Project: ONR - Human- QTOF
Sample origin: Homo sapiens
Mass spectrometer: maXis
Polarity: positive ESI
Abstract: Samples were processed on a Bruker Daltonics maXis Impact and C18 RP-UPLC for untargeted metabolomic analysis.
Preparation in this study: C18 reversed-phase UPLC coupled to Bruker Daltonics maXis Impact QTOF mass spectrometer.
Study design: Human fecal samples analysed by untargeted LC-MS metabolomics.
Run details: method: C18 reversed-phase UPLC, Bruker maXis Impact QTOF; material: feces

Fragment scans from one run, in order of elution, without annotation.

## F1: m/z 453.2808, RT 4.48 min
strong (>30%): 451.2303 451.2654 453.2810
weak (<5%): 107.0863 140.0668 156.0761 167.0704 251.1212 293.1315 330.1825 335.1421 414.3028 433.2191 433.2545 435.2354 435.2759 450.2172 450.2572

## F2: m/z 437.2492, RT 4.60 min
strong (>30%): 435.2358 435.2667 437.2501
medium (5-30%): 417.2232 417.2606
weak (<5%): 109.0639 137.0620 139.0783 151.0743 167.0721 231.1216 375.2162 377.1902 418.2650 419.2303 421.2177 421.2595 434.2266

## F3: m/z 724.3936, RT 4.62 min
strong (>30%): 599.3085 724.3932
medium (5-30%): 181.0489 365.1945 383.2022 383.2350 439.1880 474.2257 475.2245 591.2361 600.3124
weak (<5%): 315.1030 335.1807 395.2031 409.2165 593.2347 599.2462 722.3754

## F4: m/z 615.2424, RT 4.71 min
strong (>30%): 202.0834 315.1670 327.1693 492.2469 615.2426
medium (5-30%): 148.0731 190.0834 281.1607 325.1552 367.1632 448.2552 470.2630 493.2490 595.3455 596.3481 612.3431 613.3162 613.3561

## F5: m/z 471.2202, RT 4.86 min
strong (>30%): 345.1444 469.2053 471.2201
medium (5-30%): 225.0717 346.1476 468.2658 469.2728
weak (<5%): 149.0962 161.0927 165.1285 180.1001 193.0862 245.1367 267.1182 285.1270 327.1297 347.1470 409.2193

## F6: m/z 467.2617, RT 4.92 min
strong (>30%): 465.2450 465.2758 467.2639
medium (5-30%): 141.0630 151.0753 165.0868 167.0699 209.1170 251.1255 267.1190 323.1842 349.1663 409.2126 425.2140 447.2343 449.2501 464.2361 464.2661

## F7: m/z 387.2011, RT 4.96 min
strong (>30%): 69.0704 81.0697 83.0861 93.0694 97.0656 97.1018 111.0787 125.0953 131.0859 137.0601 139.0738 141.0914 157.0863 171.0992 217.1424 227.1237 373.2065 385.2176

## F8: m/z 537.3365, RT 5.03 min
strong (>30%): 535.2905 535.3208 537.3365
weak (<5%): 140.0690 155.1060 221.1133 249.1473 251.1250 319.1877 379.2109 419.2057 419.2384 477.2830 517.2704 517.3078 519.3138 534.2751 534.3096

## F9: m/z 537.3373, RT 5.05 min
strong (>30%): 535.2932 535.3182 537.3383
medium (5-30%): 251.1256 477.2868 534.2814
weak (<5%): 133.1005 153.0910 163.0759 227.1263 319.1851 379.2143 419.2018 419.2348 517.2792 519.2988 519.3248 534.2116

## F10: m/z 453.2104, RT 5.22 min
strong (>30%): 451.2667 453.2097
medium (5-30%): 209.0793 251.1244 309.1667 433.2562 450.2550
weak (<5%): 227.0599 231.0522 235.0911 245.0691 287.0811 291.1570 293.1346 301.0950 335.1859 393.2240 434.2542

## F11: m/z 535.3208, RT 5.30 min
strong (>30%): 533.2722 533.3081 535.3214
medium (5-30%): 379.2059 517.3147
weak (<5%): 149.0956 249.1441 251.1276 293.1389 309.1659 335.1854 417.2287 419.2000 419.2441 475.2654 477.2497 519.3301 532.3021

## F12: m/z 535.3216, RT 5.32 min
strong (>30%): 533.3058 535.3211
medium (5-30%): 419.2047 517.3124
weak (<5%): 123.0797 137.0975 249.1467 309.1690 319.1534 333.1672 335.1804 351.2112 379.2125 417.2209 477.2437 477.2815 519.3301 532.2858

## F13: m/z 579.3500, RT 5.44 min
strong (>30%): 577.3333 579.3502
medium (5-30%): 437.2499 461.2531 463.2679 519.2929 521.3076 561.3351 576.3226
weak (<5%): 267.1602 363.2098 421.2552 435.2378 464.2799 465.2769 522.3129 523.3290 563.3541

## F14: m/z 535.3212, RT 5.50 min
strong (>30%): 533.3057 535.3227
medium (5-30%): 177.0534 309.1667 379.2071 517.3076
weak (<5%): 109.0641 125.0957 137.0608 165.0895 291.1580 319.1512 335.1476 349.1605 391.2038 419.2377 532.2602 532.2933

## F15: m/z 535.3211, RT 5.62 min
strong (>30%): 533.3069 535.3214
medium (5-30%): 377.2003 393.2205 417.2281 419.2395 477.2803 532.2823
weak (<5%): 125.0945 191.1056 227.1252 251.1239 319.1551 335.1837 351.2134 379.2053 391.2065 475.2653

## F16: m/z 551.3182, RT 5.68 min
strong (>30%): 549.3066 549.3685 551.3174
medium (5-30%): 95.0850 249.1461 251.1240 309.1685 335.1802 349.1975 351.1779 391.2122 433.2159 435.2376 491.2667 533.3083 548.2921 548.3288 548.3665

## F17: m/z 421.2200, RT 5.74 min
strong (>30%): 419.2409
medium (5-30%): 211.0955 233.1146 363.2166 418.2596
weak (<5%): 107.0862 109.0650 109.1040 119.0863 121.0999 133.1018 163.1109 195.0965 235.1265 249.1504 375.2129 401.2245 418.2285

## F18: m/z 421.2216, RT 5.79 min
strong (>30%): 419.2405
medium (5-30%): 421.2233
weak (<5%): 227.1273 233.1135 401.2668

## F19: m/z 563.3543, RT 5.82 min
strong (>30%): 561.3382 563.3552
medium (5-30%): 125.0953 157.0856 199.0977 213.1119 227.1277 387.2029 447.2695 505.3104 560.3263
weak (<5%): 171.1011 245.1412 251.1265 369.1930 373.1825 383.2047 401.2166

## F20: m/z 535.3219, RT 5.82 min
strong (>30%): 419.2409 533.3077 535.3215
medium (5-30%): 184.0734 193.1190 249.1453 251.1234 309.1665 333.2052 335.1815 377.1924 393.2206 420.2473 433.2561 461.2521 477.2816 532.2959 533.4080

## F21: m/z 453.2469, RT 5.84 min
strong (>30%): 451.2679 453.2436
medium (5-30%): 141.0896 145.1028 147.1149 163.1124 165.0901 209.1152 263.1556 265.1435 267.1181 335.1825 351.2124 433.2578 450.2520 450.2890
weak (<5%): 119.0860 193.1228

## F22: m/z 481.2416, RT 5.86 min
strong (>30%): 479.2633 481.2415
medium (5-30%): 149.0955 193.1232 267.1172 363.1807 478.2832 479.3324
weak (<5%): 125.0980 135.0797 163.1111 167.1049 175.1104 183.0995 191.1069 211.0918 245.0667 478.2525

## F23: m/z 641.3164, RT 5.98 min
strong (>30%): 639.3348 641.3163
medium (5-30%): 125.0949 163.1127 171.0990 211.0928 227.1261 245.1406 425.2134 437.2126 439.2318 453.2107 453.2434 595.3014 638.3232 638.3572
weak (<5%): 177.0890 395.2046

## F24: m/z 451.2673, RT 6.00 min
strong (>30%): 449.2499 449.2834 451.2676
medium (5-30%): 107.0849 109.0677 121.0988 125.0975 193.1221 333.1675 335.1845 391.2491 405.2644 431.2378 433.2577 448.2405 448.2735
weak (<5%): 109.1032 191.1032

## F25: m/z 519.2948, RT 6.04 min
strong (>30%): 517.2819 517.3107 519.2952
medium (5-30%): 125.0973 193.1223 335.1874 377.1927 516.3005
weak (<5%): 135.0806 171.1105 319.1495 349.1973 361.1927 363.2184 419.2423 499.2966 501.3133 503.2905

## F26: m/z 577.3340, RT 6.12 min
strong (>30%): 575.3201 577.3332
medium (5-30%): 125.0963 171.0999 193.1186 227.1266 265.1440 363.2152 377.1913 379.2068 419.2390 435.2363 437.2535 461.2513 463.2648 519.2949 521.3102 574.3088

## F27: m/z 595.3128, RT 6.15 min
strong (>30%): 593.3310 595.3100
medium (5-30%): 209.0784 377.1963 407.2052 409.2186 435.1987 592.3213
weak (<5%): 123.0792 125.0949 171.1029 211.0941 227.1263 351.1775 379.2123 408.2097 410.2178 436.2005

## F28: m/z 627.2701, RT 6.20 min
strong (>30%): 227.1267 439.1649 457.1766 627.2709
medium (5-30%): 213.1118 227.0589 228.1306 245.0703 263.0788 401.1466 440.1670 453.1798 454.1832 458.1812 471.1882 624.0332 624.3429 625.3315

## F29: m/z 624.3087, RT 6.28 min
strong (>30%): 622.0298
medium (5-30%): 540.0063
weak (<5%): 209.0788 393.9705 435.1986 437.2154 455.9890 475.9951 477.9911 558.0189 624.3096

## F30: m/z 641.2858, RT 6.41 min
strong (>30%): 227.1282 453.1786 471.1925 639.3386 641.2863
medium (5-30%): 125.0967 171.1013 209.1180 227.0596 228.1296 245.0687 263.0808 397.1513 415.1650 454.1832 472.1910 638.3386 638.3798

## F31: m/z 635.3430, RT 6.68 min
strong (>30%): 633.3606 635.3430
medium (5-30%): 227.1282 249.1095 409.2220 447.2343 475.2310 632.3496
weak (<5%): 125.0945 163.1138 171.0998 250.1122 335.1872 410.2241 448.2387 476.2348 615.3552 632.4103

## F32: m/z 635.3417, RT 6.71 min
strong (>30%): 633.3601 635.3425
medium (5-30%): 227.1258 249.1089 409.2180 447.2352 475.2375 632.3592
weak (<5%): 191.1057 250.1148 251.1294 319.1881 333.2061 393.2259 417.2266 433.2226 448.2343 575.3326

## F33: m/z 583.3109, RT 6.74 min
strong (>30%): 581.3311 583.3150
medium (5-30%): 109.1019 125.0970 153.0909 155.1080 171.0990 189.1106 227.1284 399.2350 423.2350 424.2358 439.2292 455.2242 467.2281 580.3503
weak (<5%): 379.2080 440.2266

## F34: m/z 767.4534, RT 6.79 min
strong (>30%): 767.4567
medium (5-30%): 227.1291 579.3506 765.4350
weak (<5%): 125.0955 171.1028 245.1382 251.1261 273.1831 353.1984 353.2294 397.2211 415.2434 437.2164 580.3539 581.3427 763.4434 764.4349

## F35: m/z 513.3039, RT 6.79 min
strong (>30%): 467.2628
medium (5-30%): 468.2643 469.2652 511.3368 513.3021
weak (<5%): 123.0410 125.0958 153.0914 227.1292 299.2565 510.2991 510.3350

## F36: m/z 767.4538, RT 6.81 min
strong (>30%): 767.4534
medium (5-30%): 227.1281 353.2257 437.2196 579.3499 580.3547 764.4330 765.4313
weak (<5%): 125.0945 153.0900 171.1013 177.0314 189.1134 211.0947 228.1305 438.2162 609.3224 763.4293

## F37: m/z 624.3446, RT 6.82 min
strong (>30%): 622.0295
medium (5-30%): 540.0067 624.3441
weak (<5%): 393.9725 435.2357 437.2166 455.9894 475.9952 477.9904 558.0172

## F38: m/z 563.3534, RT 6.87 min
strong (>30%): 561.3397 563.3533
medium (5-30%): 345.2032 421.2599 445.2544 447.2758 560.3336
weak (<5%): 125.0973 177.0902 227.1287 249.1493 349.1981 361.2360 363.2150 403.2455 419.2423 503.2949 505.3114

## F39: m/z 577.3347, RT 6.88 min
strong (>30%): 575.3211 577.3351
medium (5-30%): 125.0956 149.0967 171.1037 191.1050 227.1289 249.1477 275.1271 277.1764 314.2774 361.2008 363.2117 393.2213 519.2891 561.3451 574.3059 574.3425

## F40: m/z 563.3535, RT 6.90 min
strong (>30%): 561.3389 563.3559
medium (5-30%): 227.1259 245.1379 249.1491 363.2146 421.2555 445.2572 447.2691 455.2237 503.2997 505.3115 560.3352
weak (<5%): 163.1100 171.1014 235.1314 335.1806 345.2030

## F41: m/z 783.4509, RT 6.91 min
strong (>30%): 781.4347 783.4492
medium (5-30%): 125.0965 171.0999 193.1239 227.1290 245.1409 437.2118 575.3120 593.3304 594.3299 595.3438 597.3363 779.4290 780.4188
weak (<5%): 293.2064 439.2435 596.3462

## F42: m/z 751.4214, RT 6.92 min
strong (>30%): 749.4108 751.4174
medium (5-30%): 123.0808 125.0951 171.1031 189.1134 227.1260 228.1293 351.2133 415.2375 423.1971 577.3223 579.3450 747.4225 748.4051 748.4519
weak (<5%): 211.1004 563.3148

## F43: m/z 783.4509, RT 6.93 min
strong (>30%): 781.4404 783.4448
medium (5-30%): 123.0422 125.0951 151.0752 171.1022 191.1031 209.1142 227.1288 367.2065 397.2221 437.2151 593.3271 597.3204 763.4268 764.4407 780.4355 781.3337

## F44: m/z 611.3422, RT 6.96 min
strong (>30%): 609.3593 611.3409
medium (5-30%): 123.0791 125.0960 171.1010 189.1107 193.1214 211.0962 227.1260 409.2197 423.2361 439.2304 449.2537 451.2306 455.2261 608.3491
weak (<5%): 395.2086 399.2219

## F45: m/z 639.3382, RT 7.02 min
strong (>30%): 637.3551 639.3366
medium (5-30%): 211.0947 225.1095 227.1276 437.2148 449.2548 451.2296 452.2312 636.3444 636.3887
weak (<5%): 125.0956 171.1025 209.1150 331.1914 438.2210 450.2541 465.2461

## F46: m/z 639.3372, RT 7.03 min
strong (>30%): 637.3566 639.3373
medium (5-30%): 211.0941 227.1273 423.1998 437.2141 449.2510 451.2322 452.2363 465.2439
weak (<5%): 171.1025 197.0786 225.1107 239.1255 424.2051 438.2169 466.2546 636.3733

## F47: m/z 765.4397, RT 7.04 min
strong (>30%): 763.4210 765.4377
medium (5-30%): 227.1270 351.2177 437.2136 577.3435 579.3513 762.4291
weak (<5%): 125.0944 171.1058 185.1180 228.1304 415.2323 438.2148 439.2343 578.3425 581.3237 609.3243

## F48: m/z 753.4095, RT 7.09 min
strong (>30%): 751.4276 753.4098
medium (5-30%): 125.0965 167.1107 189.1135 227.1288 245.1396 353.1954 409.2198 565.3281 750.4141
weak (<5%): 137.0954 171.1010 209.1163 423.1956 453.2487 593.3253 735.4310

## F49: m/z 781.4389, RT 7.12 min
strong (>30%): 779.4260 781.4320
medium (5-30%): 123.0798 125.0953 151.1104 171.1002 227.1295 365.1914 415.2300 437.2082 453.2498 579.3478 591.3126 593.3200 595.3193 761.4056 777.4703 778.4503

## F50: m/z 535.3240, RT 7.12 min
strong (>30%): 347.2194 532.3693 533.3128 533.3494 535.3246
medium (5-30%): 109.1004 123.0437 125.0956 167.1054 171.0999 191.1029 227.1253 245.1377 249.1466 419.2384 515.3212 532.2946 532.3330

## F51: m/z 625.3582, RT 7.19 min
strong (>30%): 622.0304
medium (5-30%): 540.0062 623.0322 625.3577
weak (<5%): 331.9528 393.9713 413.9772 437.2511 455.9871 475.9938 477.9900 541.0120 558.0184 623.3660

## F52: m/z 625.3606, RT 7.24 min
strong (>30%): 622.0298
medium (5-30%): 540.0068 623.0335
weak (<5%): 393.9721 413.9789 455.9910 475.9956 477.9899 541.0109 558.0186 623.3705

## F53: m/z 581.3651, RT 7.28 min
strong (>30%): 579.3516 581.3665
medium (5-30%): 578.3456
weak (<5%): 121.0998 125.0940 135.0807 171.0996 195.1034 211.0934 227.1258 249.1484 339.2475 363.2171 391.2098 395.2831 437.2107 547.2861 561.3384

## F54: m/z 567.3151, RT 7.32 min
strong (>30%): 565.3015 567.3157
medium (5-30%): 125.0954 171.1021 211.0946 227.1288 357.2261 377.1936 379.2088 437.2151 564.3564 565.3686
weak (<5%): 189.1108 209.0806 307.1904 380.2168 391.2106 438.2206

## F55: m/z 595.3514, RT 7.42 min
strong (>30%): 593.3600 595.3495
medium (5-30%): 107.0863 125.0949 133.0878 227.1285 411.2328 437.2525 592.3536
weak (<5%): 109.0676 123.0796 135.0814 153.0906 163.1133 169.1193 189.0892 245.1365 507.2828

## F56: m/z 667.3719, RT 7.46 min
strong (>30%): 665.3958 667.3680
medium (5-30%): 155.1078 227.1282 245.1379 437.2172 451.2300 465.2455 623.3359 664.4173
weak (<5%): 107.0876 125.0978 145.1020 167.1060 239.1257 291.1956 479.2635 480.2657

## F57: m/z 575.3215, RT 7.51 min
strong (>30%): 573.3427 575.3211
medium (5-30%): 125.0957 209.0790 227.1274 331.1909 391.2097 393.2246 435.1982
weak (<5%): 123.0426 171.1020 233.1130 245.1383 332.1923 369.2279 371.2442 387.2129 572.3452

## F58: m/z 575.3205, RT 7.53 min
strong (>30%): 573.3427 575.3194
medium (5-30%): 227.1259 369.2249 391.2083 393.2239
weak (<5%): 97.1018 125.0957 171.1019 189.1136 209.0810 301.1447 321.1585 331.1911 335.1865 371.2416 415.2079 572.3533

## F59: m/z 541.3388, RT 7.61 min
strong (>30%): 539.2662 539.3159
medium (5-30%): 125.0961 135.0799 153.0919 171.1031 198.9748 227.1275 403.2439 480.2556 538.3483
weak (<5%): 93.0708 109.1025 161.0967 163.0764 189.1190 189.1643 245.1375

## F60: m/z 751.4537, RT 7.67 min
strong (>30%): 749.4385 751.4577
medium (5-30%): 153.0919 189.1135 227.1277 245.1364 437.2193 439.2415 523.3647 561.3320 563.3183 563.3579 748.4326
weak (<5%): 191.1075 367.2089 455.2223 732.4476 733.4448

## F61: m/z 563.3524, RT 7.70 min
strong (>30%): 561.3419 563.3506
medium (5-30%): 111.0812 133.1035 193.1218 347.2184 403.2474 447.2735 449.2791 505.3181 560.3311
weak (<5%): 177.0884 207.0995 249.1102 267.1183 277.1788 365.1979 547.3593

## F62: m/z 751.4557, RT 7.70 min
strong (>30%): 749.4459 751.4533
medium (5-30%): 125.0950 171.1039 213.1094 227.1276 437.2124 449.2868 451.2620 451.3048 455.2283 561.3205 563.3319 748.4465
weak (<5%): 449.2484 451.2295 549.3317 577.3339

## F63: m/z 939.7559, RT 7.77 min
strong (>30%): 357.2320 639.4875 640.4919
medium (5-30%): 339.2198 345.2381 358.2347 375.2422 641.4929 937.5542
weak (<5%): 227.1270 340.2272 341.2083 376.2454 936.5348

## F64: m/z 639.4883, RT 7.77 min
strong (>30%): 339.2216 357.2313 375.2426
medium (5-30%): 321.2097 340.2232 358.2350 636.4133 637.3940 639.4856
weak (<5%): 107.0875 189.1088 227.1284 249.1108 277.2146 345.2387 359.2355 376.2440 377.2360

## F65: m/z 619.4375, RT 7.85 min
strong (>30%): 540.0059 619.4393
medium (5-30%): 291.9391 331.9534 351.9619 393.9699 413.9763 415.9732 455.9889 475.9941 477.9882 541.0077 558.0160 617.3637 617.3994
weak (<5%): 289.9441 395.9665 457.9848

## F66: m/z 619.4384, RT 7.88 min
strong (>30%): 540.0068 619.4398
medium (5-30%): 331.9527 393.9722 413.9759 415.9717 455.9891 475.9948 477.9899 558.0175 617.3638 617.3947
weak (<5%): 269.9338 289.9426 351.9614 373.9655 457.9830 541.0083

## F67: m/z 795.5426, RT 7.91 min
strong (>30%): 795.5443
medium (5-30%): 792.4639 793.4629
weak (<5%): 125.0966 171.1007 189.1128 193.1209 227.1304 321.2405 343.2220 437.2486 494.3185 499.2590 538.5223 605.3554 665.3476 791.4447 791.5048

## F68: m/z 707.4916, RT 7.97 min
strong (>30%): 707.4919
medium (5-30%): 193.1224 227.1293 704.4099 704.4517 705.4239
weak (<5%): 125.0955 163.1136 171.1027 213.1098 228.1297 275.1983 291.1951 491.3095 519.3289 523.2582 547.3684 689.4233

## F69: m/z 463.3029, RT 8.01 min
strong (>30%): 463.3015
medium (5-30%): 125.0974 461.2903
weak (<5%): 95.0864 107.0846 121.0979 123.0400 133.0997 149.0974 149.1286 151.1100 177.0946 185.1321 221.1185 245.0673 321.2394 446.3304 447.3217

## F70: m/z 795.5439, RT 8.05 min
strong (>30%): 793.4689 795.5433
medium (5-30%): 227.1276 445.2325 538.5175 607.3445 791.4598 792.4573
weak (<5%): 125.0943 171.1004 245.1354 351.2066 381.2214 399.2281 437.2513 465.3090 579.3094 749.4474

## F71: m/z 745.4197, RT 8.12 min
strong (>30%): 745.4151
medium (5-30%): 171.1010 227.1266 331.1898 557.3093 558.3105 743.4366
weak (<5%): 125.0947 189.1139 211.0925 245.1372 333.1985 429.2539 437.2161 453.2499 633.3185 687.4105 742.4630

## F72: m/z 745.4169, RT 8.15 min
strong (>30%): 745.4166
medium (5-30%): 211.0924 227.1292 245.1395 331.1894 437.2160 557.3086 558.3102 742.4636 743.4437
weak (<5%): 125.0955 171.1000 189.1118 283.1531 332.1950 397.2408 438.2222 539.3913

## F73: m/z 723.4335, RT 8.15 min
strong (>30%): 291.1941 720.4349 721.4514
medium (5-30%): 109.1024 125.0964 153.0892 165.0929 171.1006 189.1101 193.1225 227.1269 263.2047 292.1998 397.2238 415.2327 533.3450 535.3257
weak (<5%): 151.1096

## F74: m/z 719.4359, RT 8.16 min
strong (>30%): 717.4221 719.4349
medium (5-30%): 125.0950 153.0907 157.0863 183.0995 227.1265 228.1331 291.1960 331.1865 397.2208 421.2242 427.2400 529.3148 531.3291 533.3416 716.3700 716.4292
